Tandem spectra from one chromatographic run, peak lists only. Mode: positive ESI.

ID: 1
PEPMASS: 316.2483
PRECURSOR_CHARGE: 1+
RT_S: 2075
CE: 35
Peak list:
(139.0413,4)
(211.0681,4)
(212.9349,7)
(235.0959,3)
(253.0630,33)
(271.0421,100)
(273.1638,3)
(274.3373,10)
(275.0649,19)
(288.2650,4)
(298.1874,35)
(299.1364,22)

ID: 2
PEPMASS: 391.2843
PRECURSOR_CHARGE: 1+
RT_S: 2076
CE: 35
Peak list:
(123.0097,4)
(149.1602,100)
(150.1694,4)
(167.0296,21)
(259.9787,8)
(260.7115,10)
(278.3429,4)
(278.9568,31)
(295.0168,4)
(297.0693,7)
(298.0681,18)
(299.0280,10)
(309.2383,5)
(326.9829,18)
(327.9896,3)
(328.7913,3)
(345.0458,11)
(347.1053,6)
(372.1819,10)
(373.1013,11)
(374.2967,4)

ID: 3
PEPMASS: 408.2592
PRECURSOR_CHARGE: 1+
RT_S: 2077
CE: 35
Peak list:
(131.0161,7)
(141.0673,8)
(153.0827,4)
(155.1870,6)
(167.2079,4)
(179.1669,10)
(180.1842,4)
(180.9617,8)
(215.0538,7)
(235.2719,4)
(251.2956,5)
(255.0352,6)
(278.1076,7)
(311.0172,7)
(319.0148,6)
(326.7285,5)
(331.6658,5)
(344.9678,33)
(349.1668,4)
(362.0377,19)
(363.0500,20)
(365.3564,6)
(367.0257,17)
(372.9152,6)
(379.4166,5)
(384.8234,6)
(390.3230,100)
(392.4792,4)

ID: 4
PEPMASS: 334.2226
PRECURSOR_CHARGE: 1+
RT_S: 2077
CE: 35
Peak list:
(101.1054,10)
(111.1062,21)
(113.0385,21)
(115.0672,10)
(123.1293,9)
(139.0066,4)
(157.1152,15)
(166.1609,4)
(185.1954,6)
(203.8824,5)
(221.0335,4)
(227.1749,15)
(244.9232,10)
(249.1072,6)
(253.1866,15)
(257.1819,9)
(259.2951,10)
(270.9720,75)
(275.9547,4)
(283.2669,8)
(287.7995,27)
(288.8860,100)
(290.1029,16)
(293.0890,5)
(298.7541,5)
(315.9673,57)
(316.8384,48)
(325.1460,8)

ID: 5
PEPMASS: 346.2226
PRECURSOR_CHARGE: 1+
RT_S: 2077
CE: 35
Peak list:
(109.0526,10)
(123.0754,9)
(138.9766,5)
(152.9624,8)
(155.9567,8)
(157.2036,6)
(165.1823,17)
(183.0296,12)
(197.0212,8)
(199.1876,9)
(211.2413,7)
(225.1626,12)
(227.1879,13)
(243.1516,14)
(255.2255,8)
(264.2279,6)
(265.3083,19)
(281.0600,12)
(283.1954,78)
(287.3230,9)
(301.0210,100)
(303.8671,5)
(304.8215,7)
(310.2370,33)
(317.6588,11)
(328.1556,62)
(328.8633,20)
(337.0282,8)

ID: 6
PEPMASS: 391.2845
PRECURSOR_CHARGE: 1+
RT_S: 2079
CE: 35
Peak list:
(149.0253,100)
(167.1416,22)
(279.1156,32)
(298.9929,6)
(328.0615,4)
(345.9666,3)
(355.0041,5)
(355.9406,4)
(373.2534,11)

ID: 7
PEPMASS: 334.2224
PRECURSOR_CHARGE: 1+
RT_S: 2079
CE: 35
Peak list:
(98.9124,5)
(111.0825,15)
(115.1368,7)
(139.1429,6)
(141.1115,8)
(165.0728,12)
(171.0283,8)
(180.1101,4)
(192.8301,9)
(207.0506,5)
(213.1736,9)
(214.8182,10)
(230.8741,9)
(243.0642,9)
(244.1720,5)
(252.9213,8)
(259.9960,13)
(271.0996,29)
(274.2066,15)
(287.7692,16)
(288.9406,100)
(290.9763,8)
(293.1157,27)
(297.9918,12)
(298.9139,9)
(315.9885,44)
(316.9847,20)
(326.2656,6)

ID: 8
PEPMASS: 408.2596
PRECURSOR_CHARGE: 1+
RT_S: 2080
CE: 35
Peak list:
(123.1159,6)
(153.0074,4)
(157.1583,4)
(179.0803,4)
(212.9197,3)
(272.3386,4)
(280.2102,7)
(281.3309,5)
(345.1189,19)
(359.0612,4)
(366.8649,17)
(384.6991,4)
(387.2106,4)
(390.4284,100)
(391.7174,8)

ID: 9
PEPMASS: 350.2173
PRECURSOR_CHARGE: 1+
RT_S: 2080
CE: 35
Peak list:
(111.1439,59)
(115.1220,17)
(123.0917,40)
(156.9969,22)
(169.1055,13)
(223.0223,13)
(229.2820,13)
(268.8625,25)
(274.2189,13)
(276.2126,53)
(282.2296,16)
(286.9255,44)
(291.9580,47)
(304.0439,39)
(305.0860,75)
(307.8226,30)
(309.1128,88)
(313.8893,48)
(319.2828,13)
(322.2269,25)
(326.2155,14)
(328.9988,44)
(330.1897,51)
(332.2614,100)
(333.0057,61)
(337.2502,14)
(341.3346,30)
(347.9943,16)

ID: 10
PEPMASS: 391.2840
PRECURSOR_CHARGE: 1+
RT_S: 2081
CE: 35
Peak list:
(149.0940,100)
(167.0178,28)
(260.0450,9)
(260.7828,11)
(279.0601,38)
(299.0669,10)
(345.0506,3)
(346.0487,5)
(373.2943,11)
(374.2720,6)

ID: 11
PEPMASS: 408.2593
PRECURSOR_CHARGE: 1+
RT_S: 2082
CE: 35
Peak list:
(121.0126,3)
(125.1152,10)
(131.1527,5)
(141.0808,3)
(146.1131,3)
(155.0483,3)
(157.0528,4)
(169.0234,4)
(215.1130,8)
(218.1932,6)
(218.9711,5)
(255.0726,4)
(261.0744,3)
(277.9182,4)
(294.3662,6)
(318.6814,7)
(326.8072,4)
(344.8266,41)
(345.6721,6)
(348.0793,3)
(362.3433,17)
(363.0295,26)
(367.1310,10)
(373.4187,3)
(390.4147,100)
(393.0828,8)
(399.4382,12)

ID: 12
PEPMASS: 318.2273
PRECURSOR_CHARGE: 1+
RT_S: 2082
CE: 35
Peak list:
(97.1247,6)
(108.9700,4)
(111.0595,4)
(123.0984,9)
(159.1895,10)
(165.1233,3)
(166.9944,5)
(179.1058,4)
(214.8986,22)
(227.0798,6)
(237.1279,8)
(239.1011,17)
(243.2368,4)
(255.2913,24)
(260.3061,4)
(269.2149,5)
(272.9724,100)
(274.0467,3)
(277.2722,3)
(283.0828,7)
(288.1815,3)
(295.1016,5)
(300.0735,29)
(301.1034,18)

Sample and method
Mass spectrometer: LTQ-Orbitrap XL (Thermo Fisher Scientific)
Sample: blank or medium control
Project: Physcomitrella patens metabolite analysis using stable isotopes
